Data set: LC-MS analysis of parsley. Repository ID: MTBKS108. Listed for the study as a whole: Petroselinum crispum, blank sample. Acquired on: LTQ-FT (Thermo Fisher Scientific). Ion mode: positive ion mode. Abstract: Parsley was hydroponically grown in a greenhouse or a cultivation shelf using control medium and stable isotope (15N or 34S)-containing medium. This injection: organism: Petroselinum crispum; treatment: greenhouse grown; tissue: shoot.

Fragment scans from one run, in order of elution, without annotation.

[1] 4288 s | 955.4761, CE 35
big peaks (above 30% of base peak): 793.3510
mid-size peaks (5-30%): 672.3575 704.3071 775.3818
small peaks (below 5%): 835.4011 901.4506 919.3952

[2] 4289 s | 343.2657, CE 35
big peaks (above 30% of base peak): 325.2408
small peaks (below 5%): 307.1915

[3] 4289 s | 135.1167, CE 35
big peaks (above 30% of base peak): 106.9231
mid-size peaks (5-30%): 92.9279 118.9800

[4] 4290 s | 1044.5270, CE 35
big peaks (above 30% of base peak): 308.1313 864.3352 882.2327 1026.2445
mid-size peaks (5-30%): 489.3778 586.2537 717.0134 717.7133 735.4736 795.8137 846.5344 897.7053 915.3665 1008.4866
small peaks (below 5%): 539.2738 557.3584 650.4953 665.3477 675.3484 706.3662 734.8250 753.0196 796.5688 807.2426 906.4734 960.5134 969.3584

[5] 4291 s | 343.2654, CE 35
big peaks (above 30% of base peak): 325.2425
mid-size peaks (5-30%): 307.2423

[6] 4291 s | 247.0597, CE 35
big peaks (above 30% of base peak): 231.9261 233.0903
small peaks (below 5%): 217.9472

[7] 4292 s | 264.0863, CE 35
big peaks (above 30% of base peak): 123.0823 205.0415 218.0609 234.2011 246.1052
mid-size peaks (5-30%): 123.9849 148.9915 172.0606 180.0854 189.1712 191.2037 203.0520 204.1546 207.9062 221.2024 222.2052 228.0718 233.1172 236.0961 247.1028 248.8078 250.2250 256.1399
small peaks (below 5%): 79.9111 95.1281 100.8987 105.9036 116.8895 122.1491 146.8215 166.2039 177.2220 186.1453 206.0280 214.1244

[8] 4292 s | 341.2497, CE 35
big peaks (above 30% of base peak): 323.2348
small peaks (below 5%): 121.0494 135.0500 247.2146 295.2268

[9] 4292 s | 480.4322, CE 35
big peaks (above 30% of base peak): 423.2769 462.4350 463.4250
mid-size peaks (5-30%): 139.0834 169.1985 209.9616 239.2436 320.0298 342.2884 365.3123 378.4211 390.2050 392.4429 412.3548 416.0043 416.9582 420.1745 421.6906 422.5108 425.3767 426.0218 427.1137 437.5042 443.0294 445.3405 453.1603 465.1791 472.0574
small peaks (below 5%): 179.0086 270.1623 281.3098 299.7649 322.8607 362.2053 429.5263 432.3292

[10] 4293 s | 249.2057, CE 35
big peaks (above 30% of base peak): 234.0312
mid-size peaks (5-30%): 114.9674 173.0252 231.1170 232.9161
small peaks (below 5%): 116.9254 174.9168 218.9530

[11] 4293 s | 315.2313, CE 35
big peaks (above 30% of base peak): 265.1564 283.2501 297.1509
mid-size peaks (5-30%): 173.0557 225.1630 255.2310 269.2219 300.1946
small peaks (below 5%): 145.1324 147.1022 159.0285 168.8706 171.1266 189.2179 203.1649 209.0419 223.1274 231.1123 241.0572 251.1494 267.2917 271.1183 298.1131 299.1483

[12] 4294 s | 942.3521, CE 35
big peaks (above 30% of base peak): 779.2737 780.3650
mid-size peaks (5-30%): 572.1923 603.1660 608.6232 631.3674 688.3339 691.0102 691.6219 696.2657 888.6748 924.1748
small peaks (below 5%): 742.1255 744.3673 804.2914 822.2452 870.4681 925.1964

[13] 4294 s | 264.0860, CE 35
big peaks (above 30% of base peak): 246.1597
mid-size peaks (5-30%): 119.0847 123.0445 131.9668 161.0881 185.9179 191.0901 192.2148 200.2060 205.1404 218.2185 221.1915 222.0204 236.1613 247.0478 247.9908 249.0922 254.7177
small peaks (below 5%): 108.9882 120.0433 120.9047 133.1285 134.9038 147.9480 148.8289 156.0343 165.1681 178.0470 187.1358 190.0502 202.1189 207.1241 223.1702 237.8804

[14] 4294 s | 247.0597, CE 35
big peaks (above 30% of base peak): 232.0210 233.0015
small peaks (below 5%): 218.0753

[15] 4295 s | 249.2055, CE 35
big peaks (above 30% of base peak): 234.0101
mid-size peaks (5-30%): 172.9703 233.1536
small peaks (below 5%): 115.0167 117.0089 218.9872 231.1221 235.0460

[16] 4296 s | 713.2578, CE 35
big peaks (above 30% of base peak): 265.2566 323.1349 341.1788 471.2534 519.1941 541.1017 600.7003 695.2648
mid-size peaks (5-30%): 247.7963 263.2145 272.9799 291.0792 293.3423 295.1877 349.3690 350.8815 395.3167 399.0948 443.1213 448.8886 451.2379 498.4611 499.1539 501.0958 538.2076 571.3351 595.7321 602.0676 605.2535 622.2374 633.2094 644.3293 653.1176 664.7817 680.5204 688.4694

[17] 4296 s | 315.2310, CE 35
big peaks (above 30% of base peak): 265.2304 283.2431 297.0658
mid-size peaks (5-30%): 173.1843 203.1477 209.1404 255.1039 269.1254 300.1578
small peaks (below 5%): 145.1156 146.9526 159.0673 171.0101 213.1510 223.1872 225.1970 241.1016 257.3064 271.2111 273.1307 287.2849 298.0725 299.1742

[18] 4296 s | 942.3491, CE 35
big peaks (above 30% of base peak): 780.4637
mid-size peaks (5-30%): 424.1606 457.1481 489.3221 529.3407 605.9457 610.0973 659.9296 663.9360 691.3273 693.2388 742.3945 760.2474 762.2722 779.3005 781.1060 888.2436 923.6032
small peaks (below 5%): 433.0464 569.4489 583.9604 688.6081 698.1475 765.8824

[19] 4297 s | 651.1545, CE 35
big peaks (above 30% of base peak): 271.1266 519.0612
small peaks (below 5%): 403.0357 433.2174 475.0789 565.0208

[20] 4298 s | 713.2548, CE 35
big peaks (above 30% of base peak): 323.0270 341.2622 483.3636 506.1634 579.0408 589.2053 600.5264 666.7122 704.6349
mid-size peaks (5-30%): 262.2180 283.3455 297.2173 324.1575 339.3204 359.0717 369.2788 394.8062 411.1952 433.3008 464.9536 471.3245 495.1903 503.2625 519.3154 525.2836 527.2455 555.8898 575.9937 627.4927 632.1447 655.4347 659.2913 669.3421 677.1052 694.4123 695.6064

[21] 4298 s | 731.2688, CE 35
big peaks (above 30% of base peak): 243.1805 273.1738 311.3324 352.3256 357.2697 383.4404 425.4178 451.2185 529.3459 538.1754 569.2388 584.9578 598.9009 672.0670 693.3852 699.3668 713.6710
mid-size peaks (5-30%): 255.2495 269.0553 278.9670 298.9965 327.3448 346.3658 359.3467 415.1927 485.4700 495.3821 519.0710 532.4756 555.0345 580.3405 581.3624 607.2368 632.7866 641.0946 659.4520

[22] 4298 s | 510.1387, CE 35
big peaks (above 30% of base peak): 236.9094 250.3019 254.1557 254.9361 266.1722 278.2929 298.0713 310.2781 313.0558 326.2889 337.2839 338.3594 364.3865 379.3804 409.7651 436.1996 439.3455 449.3926 451.2063 471.8862 473.4208 474.3294 478.9725 491.3240 492.2913 493.0296 500.8423
mid-size peaks (5-30%): 246.1223 252.2638 261.7087 329.8005 334.1542 425.2346 434.4037 437.3083 447.2521

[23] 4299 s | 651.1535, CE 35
big peaks (above 30% of base peak): 271.0287 519.1047
mid-size peaks (5-30%): 433.0976 565.1311
small peaks (below 5%): 403.2131 475.1078

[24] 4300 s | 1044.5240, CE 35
big peaks (above 30% of base peak): 308.1748 865.4094 883.3137 1027.3876
mid-size peaks (5-30%): 342.2505 489.1252 490.2692 633.5251 718.7877 735.1241 736.3374 754.2516 790.3608 797.4174 830.2972 848.0973 864.4984 882.1105 915.6373 916.3209 970.3571 1009.3180
small peaks (below 5%): 308.9637 341.0015 379.4109 447.1046 530.5969 692.5702 741.4432 743.1018 761.6969 808.5574 879.4194 883.9437 1007.4041 1009.9331

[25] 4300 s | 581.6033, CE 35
big peaks (above 30% of base peak): 563.2740 567.2183
mid-size peaks (5-30%): 181.1655 193.1778 234.8121 279.1344 287.2400 335.3970 367.0531 369.0815 373.0247 390.9052 400.8254 411.0347 418.4855 449.3103 451.1284 451.7595 459.2318 465.3342 475.3649 481.5403 484.5829 491.4130 493.1511 503.8737 507.3373 509.4454 521.2281 523.3513 535.4511 537.3318 545.0363 546.1368 564.2830 571.9509

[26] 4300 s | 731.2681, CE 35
big peaks (above 30% of base peak): 263.2601 285.2074 286.2630 349.3141 368.9650 381.2529 409.9315 425.4981 525.2338 527.4502 549.3930 566.5694 568.5201 581.3367 599.1486 629.4642 639.0506 672.0917 687.3527 713.3953
mid-size peaks (5-30%): 223.2741 252.9980 339.9130 355.3520 371.4207 496.1650 518.9213 539.1246 543.2017 553.3546 557.4453 576.2917 597.3269 684.5345 698.4182 712.7412

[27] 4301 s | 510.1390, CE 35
big peaks (above 30% of base peak): 431.3713 463.9135 491.3726 492.4334
mid-size peaks (5-30%): 199.1460 277.0033 279.2744 285.1296 287.3325 289.1247 291.3058 302.2977 329.2725 342.1133 353.9708 358.1801 364.1283 375.9675 380.2214 387.0664 390.1443 394.0659 410.4750 422.2625 423.9822 435.4406 437.1539 447.5018 451.3184 453.2643 464.5363 466.3297 474.2698 480.2618 493.4756 496.3257

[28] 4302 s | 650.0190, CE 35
big peaks (above 30% of base peak): 271.0498 272.0742 396.2208 425.3668 436.7078 437.3638 438.1376 453.3344 465.2210 503.3139 591.3917 631.3407
mid-size peaks (5-30%): 250.0986 263.0384 289.1067 337.1603 373.0576 373.9662 400.0933 404.1064 433.1646 443.2986 445.0292 487.3270 489.7251 520.2438 523.2346 533.2946 561.3660 574.2541 589.3110 602.9025 613.4776 614.3474 617.2618 620.2924

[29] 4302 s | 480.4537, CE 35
big peaks (above 30% of base peak): 422.2234 423.3352 462.2893 463.3966
mid-size peaks (5-30%): 197.2191 234.0426 241.9418 265.1362 269.0600 284.3093 297.1685 314.0244 319.2081 324.2463 335.2861 346.2603 351.3751 357.1149 364.1726 365.2106 366.3273 367.1663 380.1974 389.3401 390.1273 398.4411 399.3318 400.3268 408.4125 419.1742 420.3766 444.2561 445.2966 465.4228 470.6741 471.4662

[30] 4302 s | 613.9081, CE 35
big peaks (above 30% of base peak): 248.9727 325.3272 353.2536 367.1918 404.3953 406.4324 407.2745 423.2072 449.2826 481.1368 569.9003 594.7787 595.4232 596.4595
mid-size peaks (5-30%): 195.1143 212.9149 222.9814 253.0564 279.3316 339.2612 345.3768 365.3231 368.7062 383.4517 399.9771 403.2172 410.6895 422.1866 425.3844 442.4462 458.3846 471.1334 483.8520 539.5674 553.3350 568.1318

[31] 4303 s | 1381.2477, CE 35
big peaks (above 30% of base peak): 1218.0634

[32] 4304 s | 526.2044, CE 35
big peaks (above 30% of base peak): 508.3857 509.3491
mid-size peaks (5-30%): 279.1979 283.9587 293.2987 295.1723 298.1189 309.2336 310.2601 312.3420 323.1546 324.6720 337.2811 339.0990 374.2886 383.8625 392.7595 394.1057 395.2819 406.2368 412.2828 417.2870 424.1606 426.0192 440.3964 448.5332 454.2624 464.1866 466.4894 479.6711 481.3745 485.0502 490.4578 507.1271 516.1309
small peaks (below 5%): 261.9508

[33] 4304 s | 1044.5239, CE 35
big peaks (above 30% of base peak): 308.2076 754.1227 864.6681 882.8295 883.5347 1027.4038
mid-size peaks (5-30%): 297.0591 309.2076 476.2690 489.4429 490.4308 521.8059 540.2871 557.4825 558.4071 605.3157 651.5106 691.3490 692.4019 715.5211 734.9219 736.4022 808.2622 812.2931 847.5095 854.5045 865.4882 880.4357 916.3969 952.3560 961.3330 970.6183 1001.5348 1009.4850
small peaks (below 5%): 718.3743 915.4594

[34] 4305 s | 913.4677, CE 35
big peaks (above 30% of base peak): 751.2956
mid-size peaks (5-30%): 630.2941 662.5358 733.2183 877.4634
small peaks (below 5%): 399.3315 775.2601 859.3713 895.6413

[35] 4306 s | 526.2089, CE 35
big peaks (above 30% of base peak): 281.1088 374.9822 394.3269 405.1246 417.6582 476.9892 480.3083 481.5496 508.2582 519.0526
mid-size peaks (5-30%): 202.2167 209.1517 239.1102 287.8684 292.3487 294.8546 309.1296 321.0858 325.2189 338.3639 344.1997 353.3942 359.4005 362.4460 368.0064 385.9990 392.3732 438.0644 439.2726 456.5238 467.2946 468.4076 473.4117 493.5846 494.4310 507.1282

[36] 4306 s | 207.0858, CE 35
big peaks (above 30% of base peak): 150.9989 176.0209 188.9736
mid-size peaks (5-30%): 88.9356 128.9582 133.0431 145.0668 146.9128 174.9830 177.0970 178.9967 191.9593
small peaks (below 5%): 68.8865 110.9512 149.0393 161.1039 165.0270 191.1305

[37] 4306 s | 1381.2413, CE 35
big peaks (above 30% of base peak): 730.1465 1366.6846
mid-size peaks (5-30%): 1009.8391

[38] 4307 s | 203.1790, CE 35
big peaks (above 30% of base peak): 132.9911 146.9926 174.9954
mid-size peaks (5-30%): 80.9972 94.9729 104.9032 108.9917 118.9408 121.0484 161.1491 173.9804
small peaks (below 5%): 107.0396 123.0277 159.0021 185.0583

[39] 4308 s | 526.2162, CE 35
big peaks (above 30% of base peak): 217.2107 293.3524 324.2355 393.9755 464.3380 482.4936 483.3745 490.3094 491.2642 507.4977 508.3621 516.8868
mid-size peaks (5-30%): 195.2014 222.1608 289.0036 291.8632 309.1426 339.0001 341.1057 364.2645 377.2346 382.2645 383.1763 397.3787 414.0692 418.1777 422.3595 450.8083 452.9956 461.0214 465.3873 467.4080 468.2494 494.3653 496.2848 509.0159

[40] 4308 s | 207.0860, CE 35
big peaks (above 30% of base peak): 176.0570 188.9926
mid-size peaks (5-30%): 128.9451 133.0262 145.0828 146.9836 151.1306 175.0117 177.0378 179.1328 191.9813
small peaks (below 5%): 68.9499 88.9961 110.9317 149.0622 160.9388 164.8844 191.0704
